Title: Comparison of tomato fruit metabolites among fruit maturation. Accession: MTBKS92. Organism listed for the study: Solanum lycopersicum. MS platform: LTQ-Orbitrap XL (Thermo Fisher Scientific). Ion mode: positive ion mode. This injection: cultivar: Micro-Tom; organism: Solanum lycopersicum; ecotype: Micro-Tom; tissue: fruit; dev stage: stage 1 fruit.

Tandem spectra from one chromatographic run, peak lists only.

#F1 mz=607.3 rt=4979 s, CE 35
peak_mz: [607.1]
I: [100]

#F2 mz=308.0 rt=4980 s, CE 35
peak_mz: [265.6,307.7]
I: [3,100]

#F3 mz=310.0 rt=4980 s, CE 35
peak_mz: [267.7,268.9,281.9,309.7]
I: [3,1,1,100]

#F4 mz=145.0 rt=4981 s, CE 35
peak_mz: [144.7]
I: [100]

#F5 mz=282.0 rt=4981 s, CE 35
peak_mz: [281.8]
I: [100]

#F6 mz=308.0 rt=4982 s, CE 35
peak_mz: [265.7,307.7]
I: [3,100]

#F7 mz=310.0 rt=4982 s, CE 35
peak_mz: [267.7,281.8,309.7]
I: [2,1,100]

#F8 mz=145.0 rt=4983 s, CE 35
peak_mz: [144.6]
I: [100]

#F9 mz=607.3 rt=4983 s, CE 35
peak_mz: [607.0]
I: [100]

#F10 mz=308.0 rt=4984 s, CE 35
peak_mz: [265.8,307.8]
I: [3,100]

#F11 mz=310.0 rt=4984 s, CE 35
peak_mz: [267.8,309.7]
I: [3,100]

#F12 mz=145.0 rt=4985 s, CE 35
peak_mz: [141.9,144.7]
I: [1,100]

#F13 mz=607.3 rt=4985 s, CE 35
peak_mz: [396.2,607.1]
I: [1,100]

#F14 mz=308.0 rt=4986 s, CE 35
peak_mz: [265.7,307.7]
I: [3,100]

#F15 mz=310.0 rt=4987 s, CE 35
peak_mz: [267.8,309.7]
I: [3,100]

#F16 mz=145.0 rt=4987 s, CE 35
peak_mz: [127.0,144.7]
I: [1,100]

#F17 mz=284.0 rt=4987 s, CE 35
peak_mz: [283.8]
I: [100]

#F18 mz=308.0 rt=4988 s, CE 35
peak_mz: [265.7,307.7]
I: [3,100]

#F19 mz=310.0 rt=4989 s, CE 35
peak_mz: [267.7,281.8,309.7]
I: [3,1,100]

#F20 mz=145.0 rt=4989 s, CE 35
peak_mz: [144.7]
I: [100]

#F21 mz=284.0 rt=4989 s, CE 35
peak_mz: [283.7]
I: [100]

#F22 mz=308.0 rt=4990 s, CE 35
peak_mz: [265.7,279.9,307.7]
I: [3,1,100]

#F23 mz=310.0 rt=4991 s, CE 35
peak_mz: [267.7,309.7]
I: [3,100]

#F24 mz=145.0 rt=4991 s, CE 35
peak_mz: [144.6]
I: [100]

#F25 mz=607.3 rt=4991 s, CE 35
peak_mz: [395.0,396.0,607.0]
I: [1,1,100]

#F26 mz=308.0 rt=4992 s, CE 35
peak_mz: [265.7,307.7]
I: [3,100]

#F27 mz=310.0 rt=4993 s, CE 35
peak_mz: [267.6,281.8,309.7]
I: [3,1,100]

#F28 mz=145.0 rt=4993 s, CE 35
peak_mz: [144.7]
I: [100]

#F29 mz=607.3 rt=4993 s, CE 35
peak_mz: [607.1]
I: [100]

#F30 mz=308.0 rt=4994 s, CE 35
peak_mz: [265.7,279.8,307.7]
I: [3,1,100]

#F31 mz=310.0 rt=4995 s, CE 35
peak_mz: [267.7,281.8,309.7]
I: [3,1,100]

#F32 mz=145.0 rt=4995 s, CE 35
peak_mz: [101.1,116.9,126.9,144.7]
I: [1,1,1,100]

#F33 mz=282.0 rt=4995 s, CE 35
peak_mz: [281.8]
I: [100]

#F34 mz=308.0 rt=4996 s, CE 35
peak_mz: [265.7,279.7,307.8]
I: [3,1,100]

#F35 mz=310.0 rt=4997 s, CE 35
peak_mz: [267.7,281.8,309.7]
I: [3,1,100]

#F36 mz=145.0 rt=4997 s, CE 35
peak_mz: [126.8,144.7]
I: [1,100]

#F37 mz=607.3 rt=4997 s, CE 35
peak_mz: [593.0,607.1]
I: [1,100]

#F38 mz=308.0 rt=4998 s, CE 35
peak_mz: [265.7,307.7]
I: [3,100]

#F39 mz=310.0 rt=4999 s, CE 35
peak_mz: [267.7,281.8,309.8]
I: [3,1,100]

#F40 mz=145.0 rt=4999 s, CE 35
peak_mz: [144.6]
I: [100]

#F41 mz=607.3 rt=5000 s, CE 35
peak_mz: [607.1]
I: [100]

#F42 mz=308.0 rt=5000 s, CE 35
peak_mz: [265.7,307.7]
I: [3,100]

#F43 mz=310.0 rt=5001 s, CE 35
peak_mz: [267.7,309.7]
I: [3,100]

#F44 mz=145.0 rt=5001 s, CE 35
peak_mz: [126.9,144.6]
I: [1,100]

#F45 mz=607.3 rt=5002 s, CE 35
peak_mz: [395.1,607.0]
I: [1,100]

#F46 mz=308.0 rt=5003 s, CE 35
peak_mz: [265.7,307.7]
I: [3,100]

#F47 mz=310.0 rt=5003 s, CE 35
peak_mz: [267.7,281.7,309.8]
I: [3,1,100]

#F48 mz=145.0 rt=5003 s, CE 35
peak_mz: [103.1,103.9,144.6]
I: [1,1,100]

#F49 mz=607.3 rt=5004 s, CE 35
peak_mz: [593.1,607.0]
I: [1,100]

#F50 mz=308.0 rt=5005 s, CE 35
peak_mz: [265.8,307.8]
I: [3,100]

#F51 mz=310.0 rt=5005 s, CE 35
peak_mz: [267.7,281.7,309.7]
I: [3,1,100]

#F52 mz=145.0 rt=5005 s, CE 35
peak_mz: [126.9,144.7]
I: [1,100]

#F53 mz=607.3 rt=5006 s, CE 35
peak_mz: [607.1]
I: [100]

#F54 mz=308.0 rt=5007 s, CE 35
peak_mz: [265.8,279.9,307.7]
I: [2,1,100]

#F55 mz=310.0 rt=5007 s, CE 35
peak_mz: [267.6,281.7,309.7]
I: [3,1,100]

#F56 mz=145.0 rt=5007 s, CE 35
peak_mz: [144.6]
I: [100]

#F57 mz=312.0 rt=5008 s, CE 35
peak_mz: [269.8,283.8,311.7]
I: [3,1,100]

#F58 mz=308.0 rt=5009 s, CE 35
peak_mz: [265.7,307.7]
I: [3,100]

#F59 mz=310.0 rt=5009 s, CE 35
peak_mz: [267.6,309.7]
I: [3,100]

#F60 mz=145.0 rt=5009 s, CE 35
peak_mz: [142.9,144.6]
I: [1,100]

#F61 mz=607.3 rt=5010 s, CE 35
peak_mz: [607.1]
I: [100]

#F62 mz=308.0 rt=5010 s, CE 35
peak_mz: [265.8,279.8,307.7]
I: [3,1,100]

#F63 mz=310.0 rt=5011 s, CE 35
peak_mz: [267.7,309.7]
I: [3,100]
